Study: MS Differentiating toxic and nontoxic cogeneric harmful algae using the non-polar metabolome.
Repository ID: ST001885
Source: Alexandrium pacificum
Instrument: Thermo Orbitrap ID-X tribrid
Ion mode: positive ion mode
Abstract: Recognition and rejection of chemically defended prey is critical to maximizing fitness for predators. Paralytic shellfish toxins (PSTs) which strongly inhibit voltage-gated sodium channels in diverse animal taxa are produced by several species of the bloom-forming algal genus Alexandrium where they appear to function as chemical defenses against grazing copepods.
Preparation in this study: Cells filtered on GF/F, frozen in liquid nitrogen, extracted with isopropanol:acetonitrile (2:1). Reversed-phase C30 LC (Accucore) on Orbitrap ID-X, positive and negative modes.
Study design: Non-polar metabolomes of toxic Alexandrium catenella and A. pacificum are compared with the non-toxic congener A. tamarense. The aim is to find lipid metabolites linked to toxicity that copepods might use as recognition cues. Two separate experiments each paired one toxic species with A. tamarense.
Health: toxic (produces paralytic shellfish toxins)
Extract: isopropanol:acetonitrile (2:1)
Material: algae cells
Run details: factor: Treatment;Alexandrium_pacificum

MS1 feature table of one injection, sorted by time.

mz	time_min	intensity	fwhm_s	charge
548.343	1.09	2.4e6	21	-
604.369	1.09	2.4e6	26	-
584.343	1.09	2.1e6	12	-
618.385	1.09	1.8e6	39	-
526.337	1.09	1.8e6	26	-
490.337	1.09	1.8e6	29	-
426.285	1.09	1.8e6	19	-
648.359	1.09	1.7e6	17	-
517.320	1.09	1.6e6	17	-
672.395	1.09	1.5e6	23	-
409.258	1.09	1.5e6	12	-
340.212	1.09	1.5e6	4	-
440.301	1.09	1.5e6	15	-
275.201	1.09	1.4e6	10	-
634.380	1.09	1.4e6	30	-
269.295	1.09	1.4e6	3	-
598.359	1.09	1.4e6	25	-
295.154	1.09	1.3e6	4	-
515.341	1.09	1.1e6	14	-
503.341	1.09	1.1e6	28	-
507.293	1.09	1.1e6	15	-
291.232	1.09	1.1e6	14	-
463.364	1.09	1.1e6	2	-
692.385	1.09	9.1e5	7	-
447.315	1.09	9.1e5	8	-
443.300	1.09	8.5e5	6	-
453.248	1.09	8.5e5	3	-
659.383	1.09	8.4e5	3	-
461.330	1.09	8.4e5	10	-
428.301	1.10	4.8e6	22	-
399.274	1.10	2.5e6	7	-
371.243	1.10	2.0e6	20	-
335.258	1.10	1.7e6	8	-
379.248	1.10	1.3e6	14	-
221.190	1.10	1.3e6	5	-
423.274	1.10	1.3e6	7	-
602.411	1.10	1.1e6	3	-
448.327	1.10	1.1e6	16	-
758.432	1.10	9.1e5	3	-
429.285	1.10	8.1e5	4	-
348.238	1.10	7.4e5	5	-
249.185	1.11	4.4e6	5	-
343.296	1.11	1.3e6	2	-
331.267	1.11	1.1e6	6	-
535.330	1.11	1.1e6	11	-
483.295	1.11	9.1e5	23	-
323.222	1.12	3.3e6	14	-
470.332	1.12	1.9e6	3	-
558.385	1.12	1.1e6	3	-
330.264	1.14	4.5e6	7	-
426.306	1.14	1.2e6	3	-
460.269	1.15	4.4e6	3	-
383.243	1.15	3.6e6	19	-
562.359	1.15	1.8e6	31	-
324.225	1.15	9.4e5	3	-
401.273	1.15	9.1e5	6	-
239.164	1.15	8.4e5	12	-
316.212	1.15	7.5e5	4	-
432.296	1.16	4.0e6	24	1
514.337	1.16	3.9e6	23	-
534.327	1.16	3.6e6	18	-
425.290	1.16	1.9e6	33	-
335.221	1.16	1.6e6	18	-
674.411	1.16	1.4e6	30	-
656.400	1.16	1.4e6	26	-
333.242	1.16	1.1e6	15	-
447.272	1.16	1.0e6	13	-
439.305	1.16	9.7e5	39	-
505.277	1.16	9.4e5	8	-
493.277	1.16	9.2e5	9	-
249.221	1.16	9.2e5	2	-
497.311	1.16	8.3e5	20	-
579.314	1.16	8.3e5	19	-
576.374	1.17	1.8e6	30	-
267.232	1.17	1.1e6	6	-
477.282	1.17	7.6e5	8	-
728.422	1.17	7.6e5	4	-
344.280	1.18	3.7e6	9	-
321.242	1.18	1.9e6	19	-
432.332	1.18	1.4e6	13	-
482.311	1.18	1.1e6	13	-
319.263	1.18	9.4e5	8	-
406.244	1.18	4.1e6	3	-
468.332	1.18	1.5e6	29	-
612.374	1.18	1.4e6	12	-
404.301	1.18	1.4e6	16	-
732.417	1.18	1.2e6	26	-
626.390	1.18	1.2e6	30	-
662.411	1.18	1.2e6	27	-
620.400	1.18	9.4e5	29	-
521.272	1.18	9.2e5	8	-
496.327	1.18	7.4e5	15	-
230.248	1.19	1.9e6	4	-
678.406	1.19	8.1e5	9	-
346.310	1.20	2.9e6	4	-
343.248	1.20	1.6e6	12	-
632.400	1.21	1.9e6	32	-
346.259	1.21	1.9e6	13	-
289.216	1.21	1.2e6	6	-
449.287	1.21	1.0e6	9	-
391.246	1.21	9.8e5	14	-
429.285	1.21	8.3e5	6	-
286.238	1.21	8.3e5	4	-
537.304	1.22	9.3e5	13	-
746.432	1.22	7.2e5	14	-
431.320	1.23	1.4e6	29	-
335.222	1.23	9.4e5	14	-
299.222	1.24	4.5e6	10	1
369.264	1.24	4.1e6	18	1
307.227	1.24	2.7e6	7	-
337.237	1.24	2.5e6	20	-
473.330	1.24	1.5e6	24	-
418.316	1.24	1.5e6	12	-
346.295	1.24	1.1e6	6	-
305.211	1.24	8.8e5	3	-
412.306	1.25	2.8e6	21	-
540.353	1.25	1.4e6	17	-
491.298	1.25	1.2e6	8	-
521.309	1.25	1.1e6	19	-
347.219	1.25	1.0e6	7	-
435.272	1.25	8.2e5	13	-
575.398	1.25	7.1e5	29	-
263.201	1.26	4.6e6	4	1
381.264	1.26	2.7e6	7	-
235.206	1.26	9.6e5	3	-
345.283	1.26	7.2e5	7	-
342.272	1.26	7.1e5	6	-
426.321	1.27	3.3e6	15	1
351.253	1.27	2.4e6	23	-
692.385	1.27	1.2e6	6	-
436.254	1.27	1.1e6	6	-
332.243	1.27	1.1e6	10	-
475.346	1.27	9.2e5	22	-
416.215	1.27	8.7e5	4	-
533.351	1.27	8.7e5	9	-
603.393	1.27	8.2e5	9	-
588.374	1.28	2.5e6	31	1
560.379	1.28	2.4e6	36	-
1121.659	1.28	1.9e6	4	1
395.279	1.28	1.5e6	28	-
454.316	1.28	1.3e6	24	-
568.384	1.28	1.2e6	10	-
457.335	1.28	1.1e6	13	-
670.416	1.28	1.1e6	24	-
559.367	1.28	1.1e6	29	-
499.327	1.28	1.0e6	14	-
587.362	1.28	8.5e5	8	-
419.283	1.28	8.3e5	8	-
499.346	1.28	7.5e5	18	-
446.311	1.29	3.4e6	25	1
512.358	1.29	2.4e6	30	-
592.333	1.29	2.1e6	7	1
644.401	1.29	2.0e6	20	1
570.364	1.29	2.0e6	34	-
600.374	1.29	1.9e6	31	-
614.390	1.29	1.9e6	37	-
628.406	1.29	1.7e6	24	-
407.279	1.29	1.5e6	9	-
688.427	1.29	1.4e6	31	-
648.395	1.29	1.4e6	33	-
357.264	1.29	1.3e6	10	-
604.406	1.29	1.3e6	18	-
718.437	1.29	1.2e6	28	-
520.348	1.29	1.1e6	19	-
485.330	1.29	9.2e5	15	-
634.416	1.29	8.9e5	10	-
606.385	1.29	8.5e5	7	-
481.316	1.29	7.9e5	14	-
690.442	1.29	7.9e5	31	-
443.300	1.29	7.7e5	9	-
313.201	1.29	7.3e5	3	-
718.401	1.29	7.1e5	6	-
340.285	1.29	2.0e6	4	-
360.238	1.29	2.0e6	6	-
360.274	1.29	1.7e6	9	-
642.385	1.29	1.2e6	29	-
277.180	1.29	9.8e5	6	-
251.164	1.29	7.9e5	11	-
742.437	1.29	7.4e5	9	-
382.332	1.29	7.3e5	2	-
659.420	1.30	7.1e5	16	-
300.253	1.32	8.5e5	5	-
267.232	1.32	8.4e5	28	-
542.369	1.33	3.3e6	30	-
405.261	1.33	1.6e6	9	-
518.369	1.33	1.5e6	12	-
730.437	1.33	1.0e6	18	-
640.406	1.33	9.4e5	29	-
513.362	1.33	8.7e5	9	-
596.379	1.33	7.5e5	25	-
500.358	1.34	4.1e6	33	-
265.216	1.34	4.0e6	12	1
456.332	1.34	3.5e6	29	-
558.364	1.34	3.2e6	26	-
572.379	1.34	3.0e6	26	1
498.343	1.34	3.0e6	27	-
556.384	1.34	3.0e6	31	-
484.327	1.34	2.9e6	25	-
474.342	1.34	2.8e6	34	-
492.280	1.34	2.7e6	10	-
488.358	1.34	2.7e6	33	1
546.364	1.34	2.6e6	41	1
586.395	1.34	2.5e6	32	1
602.390	1.34	2.4e6	28	-
584.379	1.34	1.9e6	30	-
598.395	1.34	1.7e6	29	-
487.346	1.34	1.6e6	20	-
642.421	1.34	1.6e6	28	-
363.289	1.34	1.6e6	10	-
554.369	1.34	1.6e6	19	-
532.384	1.34	1.5e6	21	-
658.416	1.34	1.5e6	36	-
510.342	1.34	1.5e6	4	-
672.432	1.34	1.4e6	15	-
482.348	1.34	1.4e6	21	-
531.372	1.34	1.3e6	15	-
686.411	1.34	1.2e6	18	-
467.300	1.34	1.0e6	15	-
562.395	1.34	9.9e5	26	-
676.427	1.34	9.7e5	8	-
561.382	1.34	8.8e5	29	-
347.258	1.34	8.8e5	8	-
356.251	1.34	8.5e5	5	-
490.374	1.34	8.0e5	23	-
629.409	1.34	7.2e5	9	-
430.316	1.35	4.5e6	33	-
516.353	1.35	4.2e6	31	1
616.406	1.35	2.1e6	37	-
385.314	1.35	1.9e6	8	-
411.274	1.35	1.9e6	36	-
590.390	1.35	1.4e6	33	-
340.256	1.35	1.3e6	17	-
393.264	1.35	1.3e6	26	-
654.421	1.35	9.7e5	42	-
381.227	1.36	7.2e5	6	-
323.258	1.38	2.6e6	6	-
504.353	1.38	1.8e6	39	-
409.295	1.38	1.6e6	18	-
684.432	1.38	1.2e6	30	-
608.328	1.38	1.1e6	4	-
744.453	1.38	8.7e5	37	-
615.393	1.38	8.6e5	7	-
634.416	1.38	8.3e5	3	-
507.293	1.38	8.1e5	10	-
758.469	1.38	7.7e5	26	-
728.494	1.38	7.5e5	5	-
631.388	1.38	7.2e5	5	-
384.347	1.39	3.1e6	4	1
314.269	1.39	2.1e6	4	-
319.224	1.39	1.0e6	3	-
314.241	1.39	8.4e5	9	-
309.279	1.39	7.4e5	4	-
398.363	1.40	2.1e6	4	-
261.221	1.40	8.2e5	4	-
358.295	1.40	4.1e6	11	-
589.414	1.40	8.5e5	25	-
376.233	1.40	8.1e5	4	-
398.298	1.40	7.2e5	10	-
309.242	1.41	3.1e6	9	1
444.368	1.41	3.0e6	7	1
281.248	1.41	1.5e6	6	-
297.326	1.41	1.3e6	3	-
545.388	1.41	1.1e6	33	-
559.403	1.41	1.0e6	41	-
419.277	1.41	9.6e5	10	-
538.374	1.41	8.1e5	21	-
416.337	1.42	3.8e6	10	1
458.288	1.42	2.3e6	3	-
413.230	1.42	1.2e6	3	-
399.253	1.42	9.8e5	7	-
774.464	1.42	8.1e5	13	-
643.425	1.42	7.4e5	10	-
440.337	1.43	2.7e6	11	-
474.379	1.43	1.6e6	4	-
359.299	1.43	1.2e6	9	-
452.301	1.43	1.0e6	9	-
505.314	1.43	9.1e5	12	-
760.484	1.43	8.6e5	3	-
760.448	1.43	8.5e5	7	-
563.356	1.43	7.9e5	21	-
489.319	1.43	7.4e5	7	-
328.256	1.44	8.2e5	15	-
462.343	1.45	2.4e6	3	-
543.372	1.45	1.1e6	33	-
441.321	1.46	1.6e6	8	-
674.447	1.46	1.3e6	42	-
716.458	1.46	1.3e6	31	-
471.351	1.46	1.1e6	33	-
714.442	1.46	9.8e5	25	-
401.269	1.46	8.7e5	12	-
241.216	1.46	8.6e5	4	-
586.416	1.46	8.5e5	3	-
582.364	1.46	7.3e5	10	-
458.348	1.49	4.9e6	12	1
472.363	1.49	4.7e6	16	1
630.421	1.49	2.2e6	35	-
542.390	1.49	1.5e6	3	-
686.447	1.49	1.5e6	15	-
582.400	1.49	1.4e6	16	-
469.316	1.49	1.3e6	17	-
496.363	1.49	1.2e6	23	-
700.427	1.49	1.1e6	9	-
557.388	1.49	1.0e6	37	-
550.322	1.49	8.9e5	7	-
454.337	1.49	8.6e5	3	-
371.327	1.49	8.3e5	2	-
449.287	1.49	7.6e5	3	-
484.363	1.50	4.9e6	13	1
558.400	1.50	2.9e6	40	-
365.269	1.50	2.8e6	7	1
570.400	1.50	2.6e6	28	-
600.411	1.50	2.4e6	39	-
526.374	1.50	2.4e6	30	-
458.384	1.50	2.3e6	12	1
584.416	1.50	2.2e6	42	-
646.416	1.50	1.5e6	29	-
656.437	1.50	1.5e6	36	-
498.364	1.50	1.4e6	3	-
484.254	1.50	1.3e6	3	-
660.432	1.50	1.3e6	35	-
410.326	1.50	1.2e6	4	-
501.362	1.50	1.2e6	39	-
483.332	1.50	1.1e6	28	-
596.416	1.50	9.5e5	19	-
410.311	1.50	9.1e5	2	-
451.305	1.50	8.3e5	29	-
645.440	1.50	8.2e5	18	-
512.285	1.50	7.7e5	2	-
617.409	1.51	8.1e5	14	-
332.331	1.52	4.5e6	3	-
470.348	1.52	4.3e6	33	-
530.369	1.52	3.3e6	34	-
540.389	1.52	2.1e6	30	-
377.305	1.52	1.5e6	17	-
536.358	1.52	1.4e6	3	-
549.340	1.52	8.3e5	29	-
396.319	1.52	7.5e5	6	-
718.474	1.52	7.3e5	16	-
474.306	1.52	4.8e6	3	1
298.246	1.52	3.0e6	3	-
397.295	1.52	2.6e6	28	-
314.269	1.52	1.8e6	3	-
343.304	1.52	1.6e6	4	-
618.421	1.52	1.3e6	28	-
510.379	1.52	1.1e6	35	-
280.235	1.52	8.9e5	4	-
571.403	1.52	8.7e5	36	-
163.075	1.53	1.1e6	3	-
742.474	1.53	8.5e5	19	-
343.154	1.53	7.4e5	2	-
388.212	1.54	1.3e6	3	-
377.266	1.54	1.1e6	6	-
704.458	1.54	7.1e5	26	-
442.389	1.55	3.4e6	6	1
303.195	1.55	1.5e6	3	-
728.458	1.55	9.9e5	39	-
527.377	1.55	8.6e5	20	-
267.172	1.56	2.5e6	3	-
428.373	1.56	1.8e6	15	-
379.284	1.57	1.6e6	26	-
426.358	1.58	4.6e6	6	1
454.389	1.58	3.0e6	6	-
454.353	1.58	2.8e6	21	-
468.405	1.58	2.4e6	6	1
309.279	1.58	1.9e6	5	-
644.437	1.58	1.7e6	38	-
374.342	1.58	1.6e6	3	-
291.268	1.58	1.3e6	6	-
601.414	1.58	9.5e5	22	-
372.347	1.58	8.7e5	3	-
413.230	1.58	8.7e5	2	-
391.284	1.58	7.8e5	12	-
631.425	1.58	7.7e5	17	-
498.379	1.59	3.2e6	33	-
482.420	1.59	1.0e6	6	-
712.463	1.59	8.8e5	49	-
732.453	1.59	7.9e5	33	-
657.440	1.59	7.1e5	10	-
446.348	1.60	1.5e6	10	-
433.292	1.60	9.7e5	10	-
746.469	1.60	8.2e5	28	-
385.295	1.61	2.2e6	7	1
371.279	1.61	1.4e6	6	-
460.363	1.61	1.1e6	17	-
255.232	1.61	9.3e5	6	-
568.457	1.61	7.7e5	10	-
291.232	1.62	3.6e6	7	1
388.306	1.62	2.1e6	7	1
355.224	1.62	7.4e5	2	-
772.484	1.62	7.2e5	24	-
327.253	1.63	3.7e6	16	-
411.311	1.63	3.6e6	11	1
544.384	1.63	3.3e6	43	-
468.368	1.63	2.6e6	18	1
614.426	1.63	2.2e6	45	1
554.405	1.63	1.7e6	34	1
469.352	1.63	1.3e6	37	-
730.474	1.63	9.7e5	44	-
337.237	1.63	4.5e6	3	-
514.374	1.63	3.8e6	38	1
